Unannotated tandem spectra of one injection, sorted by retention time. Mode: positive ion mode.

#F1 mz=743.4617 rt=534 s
184.0755 10
207.1435 5
229.1608 5
243.0844 7
247.1305 9
335.2569 14
336.2561 6
465.2098 63
466.2142 14
497.3103 6
519.2924 100
520.2991 14
521.2925 6
581.3992 9

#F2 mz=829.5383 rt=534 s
173.0824 27
189.1530 19
333.2007 61
353.2628 15
414.3729 15
415.3008 15
519.2925 100
520.2980 48
551.2824 56
552.2938 23
591.0546 15
826.4773 19
826.5176 18
827.4830 84

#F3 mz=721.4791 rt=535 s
93.0696 10
147.1167 16
161.1324 14
171.1164 19
189.1267 12
207.1378 34
208.1407 7
261.2224 11
281.1756 51
282.1777 8
335.2593 100
336.2613 20
541.3880 53
542.3892 24

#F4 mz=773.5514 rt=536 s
133.1000 22
149.1304 22
175.1475 25
184.0729 20
241.1980 34
259.2042 60
261.2206 24
291.1956 43
307.2290 31
333.2411 49
335.2579 100
336.2661 21
611.4710 80
612.4670 38

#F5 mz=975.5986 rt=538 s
209.1465 31
315.2237 29
337.2670 24
353.2641 33
487.2663 26
681.3559 100
682.3628 44
697.3267 36
698.3460 31
813.5273 26

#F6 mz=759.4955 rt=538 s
121.1022 5
184.0742 100
185.0774 5
273.1861 6
291.2002 7
307.2302 11
381.2030 4
511.2842 13
645.4619 7
757.3932 17

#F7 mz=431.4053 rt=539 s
149.0961 100
150.0985 13
189.1271 37

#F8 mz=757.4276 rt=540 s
184.0729 100
185.0764 6
511.2869 16
512.2953 6

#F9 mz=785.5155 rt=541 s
184.0731 100
185.0781 7
491.2640 6

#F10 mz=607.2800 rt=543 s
475.2111 16
476.2328 6
477.2274 6
488.2135 5
501.2332 7
502.2339 21
503.2524 8
519.2461 7
524.2403 6
534.2166 5
547.2357 100
548.2386 60
549.2474 25
550.2518 5

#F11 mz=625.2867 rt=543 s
477.9908 7
540.0069 14
558.0175 5
622.0290 100
623.0325 31

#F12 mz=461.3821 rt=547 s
137.0919 8
149.0977 10
163.1107 6
164.0848 4
165.0910 100
166.0937 11
177.0928 14
189.1295 4
191.1041 9
205.1223 20
426.3506 6
444.3663 8

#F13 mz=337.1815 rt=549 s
130.9984 39
140.9832 58
142.9982 22
149.0121 22
157.0159 40
167.0020 25
167.0375 22
169.0154 36
170.9964 33
174.9909 65
176.9873 27
185.0112 33
189.0061 100
203.0253 21

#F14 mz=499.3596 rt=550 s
133.0965 40
193.0885 46
337.1959 100
483.3539 62
497.2831 39
497.3220 48

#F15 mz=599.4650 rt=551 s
133.1023 7
143.0845 6
157.1021 11
159.1158 7
183.1175 8
197.1333 15
209.1323 11
211.1556 6
221.1557 13
233.1572 8
319.1931 26
337.2062 100
338.2109 21
355.2187 7

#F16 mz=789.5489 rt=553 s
124.9995 4
184.0735 100
185.0790 11
186.0789 5
229.1427 5
261.2197 4
275.2020 14
335.2597 25
336.2688 6
349.2386 9
437.1970 4
609.4465 5
787.4792 4

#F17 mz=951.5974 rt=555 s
147.1152 4
201.1663 5
219.1750 75
220.1770 14
275.2009 32
276.2047 5
313.2746 8
335.2569 100
336.2613 20
349.2372 24
350.2416 4
609.4514 56
610.4550 26
611.4584 5

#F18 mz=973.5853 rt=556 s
203.1441 16
307.0941 16
335.2651 23
347.0870 20
681.3507 64
682.3206 16
682.3592 25
695.3336 32
969.5605 55
970.5737 100
971.5883 63

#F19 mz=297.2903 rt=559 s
91.0543 19
93.0698 78
95.0842 86
97.0624 34
107.0845 88
109.0998 24
111.0802 35
121.1007 82
125.0948 23
135.1164 100
149.1311 44
163.1480 22
191.1792 21
247.2414 32

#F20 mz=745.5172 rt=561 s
121.0992 18
133.0999 17
147.1155 25
159.1172 20
161.1325 17
173.1322 17
241.1962 24
259.2062 72
307.2266 100
308.2303 22
333.2438 42
334.2477 17
583.4344 78
584.4402 33

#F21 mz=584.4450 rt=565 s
119.0852 44
121.1001 46
131.0851 36
133.1013 44
145.1017 100
157.1021 53
159.1160 52
167.1045 43
169.1010 46
171.1174 58
183.1185 60
195.1169 36
197.1324 43
209.1338 39

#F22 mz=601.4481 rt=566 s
121.1001 47
145.0997 35
157.1001 57
159.1146 48
165.0924 54
171.1149 38
183.1178 50
185.1308 39
197.1316 35
203.1433 54
211.1462 42
221.1541 100
233.1568 35
352.2400 35

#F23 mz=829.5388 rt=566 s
91.0372 8
109.1006 8
177.1209 8
184.0724 6
261.2195 14
299.1023 6
333.2050 30
389.2285 8
519.2952 100
520.2992 18
551.2856 40
552.2869 19
567.5454 6
717.3936 8

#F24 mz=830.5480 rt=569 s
261.2156 14
313.2739 20
333.2023 24
507.3976 12
508.4134 12
519.2915 100
520.3039 32
521.3101 12
551.2386 16
551.2814 80
552.2921 24
663.3849 15
667.4639 13
717.4121 12

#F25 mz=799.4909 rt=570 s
95.0635 15
151.1031 13
184.0759 13
307.2271 14
307.2784 13
313.1772 16
313.2711 12
331.1865 32
339.2989 14
357.1540 12
491.2630 100
492.2690 12
781.4512 55
782.4553 18

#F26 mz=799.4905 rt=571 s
184.0715 9
307.2211 13
313.1798 21
331.1867 46
451.1992 8
491.2638 100
492.2649 33
531.2561 17
549.2617 17
701.3854 33
702.3960 10
781.4521 69
782.4528 29
783.4519 9

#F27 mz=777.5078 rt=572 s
93.0707 14
121.0994 15
133.0991 14
147.1219 11
184.0729 19
253.1444 35
273.1866 23
291.1967 34
307.2281 100
308.2233 21
365.2340 14
597.4094 13
597.4969 12
598.4167 14

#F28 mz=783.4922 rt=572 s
184.0731 100
185.0752 6
231.1698 5
289.1792 5
335.2668 5
507.2544 35
508.2646 9
519.2950 19
520.2924 4

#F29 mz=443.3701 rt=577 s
105.0688 5
121.0998 11
137.0983 6
149.0956 100
150.1003 8
151.0785 6
163.1191 5
165.0909 57
175.1091 4
203.1078 14
205.1219 14
217.1199 5
219.1374 5
231.1368 8

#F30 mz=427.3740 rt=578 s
137.0968 8
149.0960 11
163.1106 11
165.0907 100
166.0943 12
175.1124 7
177.0910 16
187.1127 5
189.0909 8
191.1064 22
203.1065 11
203.1412 5
205.1222 21
219.1371 6

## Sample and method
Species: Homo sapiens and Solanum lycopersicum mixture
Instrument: maXis
Sample: serum percent: 0; material: mixture of human serum (NIST SRM 1950), human fecal extracts and tomato seedling extract; extract: 70/30 methanol/water, SPE Oasis HLB
Project: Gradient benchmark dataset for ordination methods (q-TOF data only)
